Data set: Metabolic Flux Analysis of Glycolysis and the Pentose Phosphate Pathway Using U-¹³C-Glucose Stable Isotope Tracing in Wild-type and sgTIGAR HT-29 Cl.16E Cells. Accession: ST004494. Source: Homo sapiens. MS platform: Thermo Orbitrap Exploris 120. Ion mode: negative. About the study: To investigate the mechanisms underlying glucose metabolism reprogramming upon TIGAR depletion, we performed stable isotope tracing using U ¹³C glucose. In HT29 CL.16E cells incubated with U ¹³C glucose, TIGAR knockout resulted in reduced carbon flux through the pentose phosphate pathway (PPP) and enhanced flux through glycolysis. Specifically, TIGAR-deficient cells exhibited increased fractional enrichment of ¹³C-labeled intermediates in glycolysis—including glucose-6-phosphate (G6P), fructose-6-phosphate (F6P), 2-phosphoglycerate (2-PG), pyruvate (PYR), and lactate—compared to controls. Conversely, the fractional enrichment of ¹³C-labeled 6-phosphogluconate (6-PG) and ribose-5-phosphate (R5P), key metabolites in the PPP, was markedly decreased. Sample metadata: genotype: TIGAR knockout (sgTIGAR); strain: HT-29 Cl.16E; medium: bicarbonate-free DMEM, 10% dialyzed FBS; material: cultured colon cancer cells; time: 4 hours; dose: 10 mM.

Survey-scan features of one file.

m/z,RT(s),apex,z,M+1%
316.1209,171,1.2e6,1,13
71.0139,171,6.8e5,-,-
276.0620,171,6.2e5,-,-
298.0295,171,5.5e5,-,-
201.0710,171,5.3e5,1,23
171.0275,171,4.6e5,-,-
164.0717,171,4.2e5,-,-
315.1246,171,3.2e5,-,-
195.0663,171,2.6e5,-,-
219.1005,171,2.5e5,-,-
173.9626,171,2.5e5,-,-
445.1997,171,2.3e5,-,-
99.9258,171,2.2e5,-,-
319.0549,171,2.1e5,-,-
322.0884,171,1.8e5,-,-
80.9168,171,1.7e6,-,-
281.0991,171,4.5e5,-,-
318.1346,171,4.1e5,-,-
415.1302,171,2.4e5,-,-
243.9681,171,2.1e5,-,-
278.0591,171,2.1e5,-,-
318.0287,172,1.1e6,1,13
226.0892,172,5.9e5,-,-
224.0223,172,4.9e5,-,-
115.0207,172,4.7e5,-,-
246.9781,172,3.8e5,-,-
176.9726,172,2.7e5,-,-
544.1735,172,2.6e5,-,-
168.9894,172,2.5e5,-,-
481.1780,172,2.4e5,-,-
250.0237,172,2.3e5,-,-
517.1546,172,2.1e5,-,-
475.1697,172,1.8e5,-,-
130.0510,172,3.5e5,-,-
249.9882,172,3.2e5,-,-
322.0770,172,2.0e5,-,-
277.0736,172,3.4e5,-,-
240.0854,172,2.6e5,-,-
279.0873,172,2.0e5,-,-
112.0517,172,4.5e5,-,-
280.0837,173,4.1e5,-,-
135.0678,173,3.2e5,-,-
91.0505,173,5.0e5,-,-
85.0043,173,3.5e5,-,-
174.0250,173,2.0e5,-,-
174.0375,173,6.5e5,-,-
174.9570,173,5.1e5,-,-
179.0561,174,4.4e5,-,-
119.9470,174,3.7e5,-,-
254.0394,174,3.7e5,-,-
169.0619,174,2.4e5,-,-
143.9914,175,3.5e5,-,-
116.9725,175,2.3e5,-,-
119.9470,176,3.8e5,-,-
193.0621,176,4.2e5,-,-
112.0517,177,3.3e5,-,-
128.0354,177,2.4e5,-,-
143.9915,177,4.8e5,-,-
73.0295,177,3.3e5,-,-
103.0401,177,2.7e5,-,-
366.1089,177,1.8e5,-,-
74.0247,177,1.8e5,-,-
179.0561,177,8.7e5,-,-
215.0328,178,1.1e6,1,7
373.1254,178,4.5e5,-,-
113.0244,178,1.9e5,-,-
185.0762,178,2.4e5,-,-
126.9051,178,1.8e5,-,-
367.1053,178,7.6e5,1,15
85.0043,178,3.7e5,-,-
221.0529,178,3.2e5,-,-
119.9470,178,3.7e5,-,-
112.0517,178,3.0e5,1,5
164.0717,178,2.9e5,-,-
387.0262,179,2.9e5,1,17
116.9725,180,3.0e5,-,-
223.0200,180,2.8e5,-,-
179.0561,180,4.9e5,-,-
305.0231,180,4.2e5,-,-
119.9470,180,4.0e5,-,-
283.0287,180,1.8e5,-,-
217.0030,181,1.2e6,-,-
134.0472,181,1.8e5,-,-
112.0517,182,2.8e5,-,-
143.9915,182,5.6e5,-,-
119.9470,182,4.3e5,-,-
116.9725,182,3.3e5,-,-
234.9758,182,3.7e5,-,-
134.8947,182,2.4e5,-,-
201.0255,183,1.3e6,-,-
203.0231,183,2.0e5,-,-
116.0717,183,1.5e6,1,9
134.8947,184,2.8e5,-,-
128.0354,184,3.0e5,-,-
198.0748,184,1.5e6,-,-
112.0517,184,3.0e5,-,-
160.0615,185,3.1e5,1,10
74.0248,185,2.8e5,-,-
134.0472,185,2.0e5,-,-
85.0043,185,3.7e5,-,-
258.0833,185,3.7e5,1,10
280.0779,185,2.2e5,-,-
201.0493,186,5.8e5,-,-
209.1547,186,4.6e5,1,13
112.0517,186,3.2e5,1,7
274.0609,186,3.0e5,-,-
419.1388,186,1.9e5,-,-
255.1327,186,1.1e6,1,12
362.0809,186,3.2e5,1,14
174.0303,186,2.9e5,-,-
117.0751,186,1.8e6,1,2
139.9846,186,4.1e5,-,-
444.0840,186,2.5e5,1,18
158.9391,186,2.4e5,-,-
253.1446,186,2.1e5,1,18
134.8947,187,3.7e5,-,-
112.0517,188,3.0e5,-,-
116.9725,188,2.9e5,-,-
119.9470,188,4.4e5,-,-
134.8947,189,4.0e5,-,-
85.0043,189,3.1e5,-,-
143.9915,190,5.4e5,-,-
119.9470,191,5.1e5,-,-
134.8947,191,4.3e5,-,-
90.0552,191,3.9e5,-,-
85.0043,191,2.8e5,-,-
112.0517,191,3.0e5,-,-
91.0586,192,6.5e5,-,-
89.0518,192,6.2e5,-,-
87.0451,192,4.5e5,-,-
88.0485,192,2.0e5,-,-
119.9470,192,6.5e5,-,-
89.0244,192,1.3e6,-,-
121.9441,192,2.1e5,-,-
184.0323,193,8.1e5,-,-
154.9474,193,7.9e5,-,-
124.9840,193,7.6e5,-,-
116.9286,193,6.1e5,-,-
232.9247,193,5.6e5,-,-
172.9579,193,4.9e5,-,-
116.9725,193,3.9e5,-,-
196.9943,193,2.5e5,-,-
92.9280,193,2.1e5,-,-
514.6730,193,2.0e5,2,49
118.0510,193,1.9e5,-,-
198.0658,193,1.8e5,-,-
117.0665,193,3.5e5,-,-
118.0695,194,7.7e5,-,-
115.0595,194,5.4e5,-,-
196.0591,194,9.7e5,-,-
85.0043,194,6.2e5,-,-
89.0244,194,1.5e6,-,-
119.0728,195,6.3e5,-,-
112.0517,195,3.2e5,-,-
119.9470,195,3.9e5,-,-
209.0237,195,1.9e5,-,-
198.0658,195,3.8e5,-,-
128.0353,195,3.0e5,-,-
251.1013,196,3.2e5,1,15
134.8947,196,2.5e5,-,-
117.0661,196,1.7e6,-,-
119.0728,196,9.1e5,-,-
194.9058,196,2.6e5,-,-
253.1081,196,2.1e5,-,-
272.0453,196,1.9e5,-,-
196.0591,196,1.3e6,1,9
119.0350,196,3.4e5,-,-
199.0336,196,2.9e5,1,9
360.0652,196,2.6e5,-,-
442.0684,196,1.9e5,-,-
143.9915,197,3.9e5,-,-
112.0517,197,3.2e5,1,7
209.1547,197,3.0e5,1,19
256.0677,197,2.5e5,-,-
116.9286,197,5.5e5,-,-
119.9470,197,3.8e5,-,-
128.0353,198,2.7e5,1,8
201.0255,198,1.4e6,-,-
134.8947,198,3.2e5,-,-
116.9725,198,3.1e5,-,-
217.0030,199,1.0e6,-,-
143.9915,199,4.4e5,-,-
134.0473,199,2.0e5,-,-
163.0400,199,1.8e5,-,-
189.0405,200,4.2e5,1,9
163.0401,200,9.7e5,-,-
350.1188,200,2.1e5,-,-
121.0295,201,2.1e5,-,-
89.0244,201,1.2e6,-,-
116.0628,201,7.1e5,-,-
146.0459,201,9.5e5,-,-
194.9058,201,3.1e5,-,-
93.0346,201,6.1e5,1,7
218.0225,201,3.6e5,-,-
203.0866,201,3.5e5,-,-
344.0601,201,1.7e5,-,-
399.0963,202,1.1e6,1,19
119.0503,202,8.1e5,1,10
421.0783,202,7.9e5,1,21
586.1784,202,4.1e5,1,40
